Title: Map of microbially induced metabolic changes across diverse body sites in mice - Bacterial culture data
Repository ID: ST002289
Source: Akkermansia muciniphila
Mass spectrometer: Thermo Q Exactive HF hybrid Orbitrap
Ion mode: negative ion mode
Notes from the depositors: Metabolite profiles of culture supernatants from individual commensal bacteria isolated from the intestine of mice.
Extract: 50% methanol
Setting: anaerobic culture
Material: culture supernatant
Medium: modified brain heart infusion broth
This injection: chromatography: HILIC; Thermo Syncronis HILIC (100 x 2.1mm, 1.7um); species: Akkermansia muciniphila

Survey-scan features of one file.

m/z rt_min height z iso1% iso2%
310.103 2.33 1.3e4 - - -
101.024 2.35 3.1e4 - - -
100.952 2.35 1.9e4 - - -
204.050 2.35 1.3e4 - - -
100.914 2.36 2.2e4 - - -
227.091 2.36 1.7e4 1 13 -
261.058 2.36 1.5e4 - - -
309.105 2.36 1.2e4 - - -
141.019 2.37 1.8e4 - - -
483.244 2.37 1.6e4 - - -
326.134 2.37 1.4e4 - - -
432.175 2.44 1.8e4 1 25 -
146.927 2.45 1.5e4 - - -
448.207 2.45 1.3e4 1 26 -
343.149 2.49 6.1e4 1 17 -
326.123 2.49 2.4e4 1 18 -
100.914 2.50 1.6e4 - - -
164.071 2.52 3.1e4 - - -
368.919 2.52 1.5e4 - - -
208.085 2.52 1.4e4 - - -
435.151 2.52 1.3e4 - - -
413.170 2.54 4.9e4 1 22 -
313.079 2.54 2.0e4 1 19 -
206.026 2.54 1.1e4 - - -
83.025 2.55 5.7e4 - - -
291.097 2.56 6.1e4 1 15 -
306.006 2.56 4.5e4 1 13 -
373.993 2.56 2.1e4 1 13 -
328.808 2.56 1.9e4 - - -
366.922 2.56 1.4e4 - - -
146.927 2.56 1.3e4 - - -
202.107 2.59 4.9e4 1 8 -
274.068 2.59 3.1e4 1 10 -
105.989 2.60 9.4e4 - - -
419.124 2.60 1.2e4 1 25 -
100.926 2.61 1.7e4 - - -
397.142 2.63 5.5e4 1 16 5
148.043 2.66 2.0e4 - - -
229.975 2.66 1.2e4 - - -
212.035 2.66 1.2e4 - - -
88.040 2.68 8.0e4 - - -
275.069 2.68 6.7e4 1 11 5
289.978 2.68 4.8e4 1 7 -
228.106 2.68 3.7e4 1 8 -
191.053 2.68 1.8e4 - - -
403.096 2.68 1.1e4 - - -
192.066 2.69 8.6e4 1 9 -
381.114 2.69 4.0e4 1 16 9
258.040 2.69 2.6e4 - - -
350.894 2.69 1.7e4 - - -
357.965 2.69 1.5e4 1 17 -
146.927 2.69 1.3e4 - - -
142.050 2.70 3.0e4 - - -
297.051 2.70 2.1e4 1 12 -
352.891 2.70 1.7e4 - - -
229.118 2.74 1.5e4 - - -
112.040 2.78 1.2e4 - - -
312.835 2.79 7.2e4 1 21 -
281.086 2.79 4.5e4 - - -
190.017 2.79 3.7e4 - - -
260.103 2.79 1.4e4 - - -
267.071 2.82 1.3e4 - - -
146.927 2.85 1.3e4 - - -
161.045 2.87 2.9e4 - - -
197.056 2.88 9.7e4 - - -
176.038 2.88 5.6e4 1 7 -
216.087 2.88 3.0e4 1 9 -
153.868 2.89 4.1e4 - - -
198.022 2.89 2.7e4 - - -
155.865 2.89 2.3e4 - - -
221.949 2.90 2.0e4 - - -
247.808 2.92 1.4e4 - - -
184.043 2.92 1.3e4 - - -
190.011 2.92 1.3e4 - - -
224.802 2.93 3.7e4 - - -
202.907 2.93 2.4e4 - - -
155.873 2.94 3.3e4 - - -
244.027 2.94 1.7e4 - - -
100.914 2.94 1.6e4 - - -
226.801 2.94 1.5e4 - - -
157.871 2.94 1.3e4 - - -
295.128 2.94 1.2e4 - - -
116.035 2.95 3.5e4 - - -
313.048 2.95 1.8e4 - - -
188.092 2.97 3.1e4 1 8 -
117.055 2.98 4.2e4 - - -
100.926 2.99 1.4e4 - - -
115.897 3.02 1.4e4 - - -
244.075 3.04 4.7e4 - - -
188.055 3.06 5.7e4 1 7 -
117.055 3.06 5.2e4 - - -
173.925 3.06 2.7e4 - - -
100.914 3.06 1.5e4 - - -
139.944 3.07 4.1e4 - - -
182.045 3.08 1.7e4 - - -
251.947 3.11 2.1e4 - - -
212.936 3.11 1.3e4 - - -
85.999 3.12 1.6e4 - - -
57.975 3.13 1.7e4 - - -
100.926 3.16 1.4e4 - - -
160.061 3.17 1.7e4 - - -
138.019 3.18 3.2e4 - - -
471.171 3.18 2.9e4 - - -
183.113 3.18 1.2e4 - - -
312.119 3.19 4.1e4 1 15 -
84.990 3.21 8.5e4 - - -
295.090 3.21 3.6e4 1 9 -
169.025 3.21 3.4e4 - - -
334.100 3.21 2.8e4 1 14 -
100.926 3.21 2.8e4 - - -
184.934 3.22 6.5e4 1 8 -
181.939 3.22 2.5e4 - - -
182.027 3.22 1.1e4 - - -
124.001 3.23 5.9e4 - - -
59.013 3.23 3.7e4 - - -
191.006 3.23 2.1e4 - - -
137.891 3.23 2.0e4 - - -
151.996 3.23 2.0e4 - - -
287.087 3.23 1.9e4 - - -
270.058 3.23 1.5e4 - - -
309.069 3.23 1.5e4 - - -
136.051 3.23 1.5e4 - - -
301.996 3.23 1.5e4 - - -
88.988 3.23 1.3e4 - - -
137.024 3.23 1.3e4 - - -
111.019 3.24 1.0e5 1 4 -
133.014 3.24 4.7e4 - - -
165.055 3.24 4.4e4 1 8 -
110.035 3.24 3.8e4 - - -
132.900 3.24 3.4e4 - - -
311.048 3.24 1.8e4 - - -
280.079 3.24 1.5e4 - - -
446.139 3.24 1.4e4 - - -
144.066 3.24 1.3e4 - - -
68.014 3.26 1.0e5 - - -
214.107 3.26 4.1e4 1 11 -
251.920 3.26 2.8e4 - - -
139.001 3.26 2.4e4 - - -
144.955 3.26 1.7e4 - - -
333.092 3.26 1.6e4 1 15 -
363.103 3.26 1.3e4 - - -
500.782 3.26 1.1e4 - - -
117.919 3.27 1.0e5 - - -
312.835 3.27 9.5e4 1 23 5
244.847 3.27 7.4e4 - - -
297.732 3.27 2.5e4 - - -
198.863 3.27 2.3e4 - - -
146.927 3.27 2.3e4 - - -
128.928 3.27 1.7e4 - - -
144.890 3.27 1.7e4 - - -
361.087 3.27 1.5e4 - - -
245.848 3.27 1.5e4 - - -
185.006 3.27 1.4e4 - - -
299.729 3.27 1.3e4 - - -
201.858 3.28 5.8e4 1 5 -
236.816 3.28 4.1e4 - - -
173.925 3.28 3.8e4 - - -
100.914 3.28 3.7e4 - - -
194.905 3.28 3.1e4 - - -
235.819 3.28 2.7e4 - - -
182.988 3.28 2.2e4 - - -
295.735 3.28 2.1e4 - - -
144.890 3.28 1.6e4 - - -
328.808 3.28 1.6e4 - - -
232.824 3.28 1.3e4 - - -
202.856 3.28 1.3e4 - - -
199.850 3.28 1.2e4 - - -
100.952 3.31 3.8e4 1 10 -
115.943 3.31 2.4e4 - - -
469.155 3.31 1.2e4 - - -
293.074 3.34 3.6e4 1 15 -
230.102 3.34 3.5e4 - - -
309.108 3.34 3.2e4 - - -
100.952 3.34 3.1e4 - - -
100.914 3.34 2.8e4 - - -
263.102 3.34 2.5e4 - - -
182.006 3.34 2.4e4 - - -
146.927 3.34 2.3e4 - - -
310.103 3.34 2.2e4 1 17 -
261.063 3.34 2.0e4 - - -
144.955 3.34 1.3e4 - - -
250.107 3.35 1.5e4 - - -
219.076 3.35 1.3e4 - - -
318.069 3.35 1.2e4 - - -
437.166 3.35 1.1e4 - - -
129.936 3.38 1.4e4 - - -
219.106 3.38 1.4e4 - - -
243.043 3.38 1.3e4 - - -
198.807 3.38 1.3e4 - - -
201.801 3.41 5.7e4 - - -
279.058 3.41 2.9e4 - - -
244.849 3.41 2.5e4 - - -
325.139 3.41 1.4e4 - - -
303.118 3.41 1.2e4 - - -
115.897 3.43 2.2e4 - - -
83.025 3.44 4.5e4 - - -
195.811 3.44 3.2e4 - - -
100.914 3.44 3.0e4 - - -
176.038 3.44 1.9e4 - - -
250.071 3.44 1.7e4 - - -
109.999 3.45 3.1e4 - - -
281.074 3.45 1.6e4 - - -
243.097 3.46 6.2e4 1 13 -
329.134 3.46 5.2e4 1 16 -
121.981 3.46 2.9e4 - - -
212.055 3.48 3.9e4 1 9 -
246.846 3.48 2.7e4 - - -
107.956 3.48 2.5e4 - - -
226.829 3.49 6.3e4 - - -
224.802 3.49 3.4e4 - - -
157.025 3.49 2.7e4 - - -
100.914 3.49 2.7e4 - - -
289.742 3.49 1.2e4 - - -
170.045 3.49 1.2e4 - - -
226.801 3.49 1.1e4 - - -
380.712 3.50 1.7e4 - - -
158.045 3.50 1.6e4 - - -
266.063 3.51 3.4e4 - - -
144.045 3.51 1.7e4 - - -
287.745 3.51 1.3e4 - - -
216.087 3.54 1.4e4 - - -
286.139 3.54 1.2e4 - - -
240.134 3.55 8.1e4 1 11 -
160.061 3.55 3.9e4 - - -
98.949 3.55 2.1e4 - - -
59.996 3.55 1.6e4 - - -
273.901 3.55 1.1e4 - - -
274.118 3.56 1.8e4 - - -
96.960 3.58 4.5e4 - - -
243.080 3.58 1.9e4 - - -
180.878 3.58 1.1e4 - - -
103.040 3.59 7.2e4 - - -
124.954 3.59 3.0e4 - - -
129.019 3.60 6.9e4 - - -
318.108 3.60 2.4e4 - - -
346.103 3.60 1.6e4 - - -
342.086 3.61 2.8e4 - - -
100.952 3.61 2.4e4 - - -
174.076 3.63 3.5e4 - - -
173.045 3.63 2.2e4 - - -
85.999 3.64 1.2e5 - - -
100.914 3.65 2.3e4 - - -
168.029 3.65 1.1e4 - - -
415.043 3.66 1.2e4 - - -
102.019 3.67 5.3e4 - - -
272.103 3.67 3.4e4 - - -
107.025 3.67 3.2e4 - - -
399.150 3.67 3.0e4 1 18 -
258.108 3.67 2.9e4 - - -
174.040 3.67 2.8e4 - - -
155.082 3.67 2.5e4 - - -
298.996 3.67 2.4e4 - - -
202.071 3.67 2.1e4 - - -
221.053 3.67 2.0e4 - - -
373.171 3.67 1.7e4 - - -
257.030 3.67 1.4e4 - - -
422.116 3.67 1.2e4 - - -
94.004 3.69 8.3e4 - - -
267.059 3.69 8.0e4 1 9 -
379.134 3.69 6.5e4 1 14 -
306.069 3.69 2.7e4 - - -
284.087 3.69 2.1e4 - - -
138.055 3.69 1.6e4 - - -
150.991 3.69 1.5e4 - - -
241.079 3.69 1.5e4 - - -
323.098 3.69 1.4e4 - - -
59.013 3.70 1.8e4 - - -
311.085 3.70 1.4e4 - - -
236.092 3.71 6.5e4 1 15 -
152.022 3.71 3.8e4 - - -
224.055 3.71 1.7e4 - - -
200.069 3.71 1.4e4 - - -
145.931 3.71 1.2e4 - - -
250.950 3.72 7.1e4 - - -
61.988 3.72 7.0e4 - - -
155.034 3.72 6.9e4 1 9 -
245.092 3.72 3.9e4 1 13 -
236.041 3.72 3.9e4 - - -
173.007 3.72 1.9e4 - - -
196.072 3.72 1.3e4 - - -
100.915 3.72 1.2e4 - - -
306.093 3.73 4.8e4 1 12 -
219.012 3.73 2.5e4 - - -
89.040 3.73 2.0e4 - - -
296.955 3.73 1.9e4 - - -
231.043 3.73 1.3e4 - - -
158.900 3.74 9.6e4 - - -
162.022 3.74 4.2e4 - - -
119.036 3.74 2.4e4 - - -
116.035 3.76 8.1e4 - - -
222.810 3.76 4.8e4 - - -
89.008 3.77 1.9e4 - - -
269.853 3.77 1.9e4 - - -
266.825 3.77 1.4e4 - - -
367.149 3.78 1.2e4 - - -
93.009 3.81 6.1e4 - - -
222.810 3.81 5.3e4 - - -
231.076 3.81 2.4e4 - - -
215.103 3.82 4.0e4 - - -
266.826 3.82 4.0e4 - - -
176.874 3.82 3.6e4 - - -
285.054 3.82 1.3e4 - - -
151.947 3.83 1.2e4 - - -
93.009 3.84 7.4e4 - - -
89.040 3.84 2.0e4 - - -
216.821 3.84 1.2e4 - - -
93.045 3.85 9.7e4 1 6 -
148.007 3.85 8.9e4 - - -
129.016 3.85 2.9e4 - - -
230.066 3.85 2.4e4 - - -
89.009 3.85 2.3e4 - - -
309.173 3.85 1.8e4 - - -
100.914 3.85 1.5e4 - - -
159.077 3.87 8.5e4 1 6 -
267.856 3.87 2.9e4 - - -
222.810 3.88 5.7e4 - - -
185.949 3.88 4.1e4 - - -
225.913 3.88 2.7e4 - - -
193.071 3.88 1.4e4 - - -
292.859 3.88 1.2e4 - - -
353.199 3.88 1.1e4 - - -
299.033 3.89 2.2e4 - - -
290.862 3.90 4.4e4 - - -
325.118 3.90 2.7e4 1 20 -
229.047 3.90 2.3e4 - - -
297.934 3.90 1.3e4 - - -
256.093 3.91 5.7e4 1 14 -
183.847 3.91 3.7e4 - - -
156.066 3.91 3.0e4 - - -
208.850 3.91 1.6e4 - - -
251.851 3.91 1.6e4 - - -
283.102 3.91 1.3e4 - - -
246.064 3.91 1.2e4 - - -
155.906 3.93 6.3e4 - - -
293.178 3.93 3.2e4 - - -
239.827 3.93 2.2e4 - - -
97.968 3.93 1.3e4 - - -
206.854 3.94 8.1e4 - - -
229.860 3.94 6.6e4 - - -
285.839 3.94 3.8e4 - - -
186.903 3.94 3.7e4 - - -
262.833 3.94 3.6e4 - - -
203.905 3.94 3.4e4 - - -
245.816 3.94 3.2e4 - - -
313.868 3.94 3.0e4 - - -
200.880 3.94 3.0e4 - - -
274.857 3.94 2.7e4 - - -
185.844 3.94 2.6e4 - - -
268.821 3.94 2.6e4 - - -
201.876 3.94 2.1e4 - - -
196.097 3.94 2.0e4 - - -
269.020 3.94 1.9e4 - - -
142.913 3.94 1.8e4 - - -
183.885 3.94 1.7e4 - - -
121.913 3.94 1.7e4 - - -
343.081 3.94 1.7e4 - - -
258.923 3.94 1.4e4 - - -
179.879 3.94 1.4e4 - - -
197.886 3.94 1.3e4 - - -
271.901 3.94 1.2e4 - - -
201.926 3.94 1.1e4 - - -
114.056 3.95 3.5e4 - - -
182.873 3.95 2.8e4 - - -
214.934 3.95 1.8e4 - - -
295.053 3.95 1.5e4 - - -
246.014 3.95 1.5e4 - - -
300.069 3.95 1.3e4 - - -
256.043 3.96 6.3e4 1 10 -
368.118 3.96 4.3e4 1 14 -
276.053 3.96 4.1e4 1 11 -
216.087 3.96 3.3e4 - - -
291.957 3.96 1.1e4 - - -
187.072 3.97 7.2e4 - - -
113.035 3.97 5.9e4 - - -
222.810 3.97 5.8e4 - - -
184.072 3.97 4.9e4 - - -
249.807 3.97 4.4e4 - - -
160.841 3.97 2.1e4 - - -
273.071 3.97 1.8e4 - - -
265.147 3.99 7.3e4 1 14 -
143.046 3.99 2.8e4 - - -
238.032 3.99 1.9e4 - - -
264.086 3.99 1.7e4 - - -
350.893 3.99 1.4e4 - - -
146.045 4.00 4.5e4 - - -
201.037 4.00 2.7e4 - - -
348.896 4.00 1.3e4 - - -
453.270 4.00 1.1e4 - - -
292.081 4.01 2.5e4 - - -
184.061 4.01 2.3e4 - - -
193.815 4.02 2.7e4 - - -
248.059 4.02 2.3e4 - - -
247.108 4.02 1.9e4 - - -
477.102 4.02 1.5e4 - - -
295.092 4.04 1.1e5 1 12 -
387.164 4.04 5.4e4 1 22 -
312.191 4.04 5.2e4 1 13 -
257.113 4.04 3.4e4 - - -
219.076 4.04 2.6e4 - - -
246.846 4.04 2.3e4 - - -
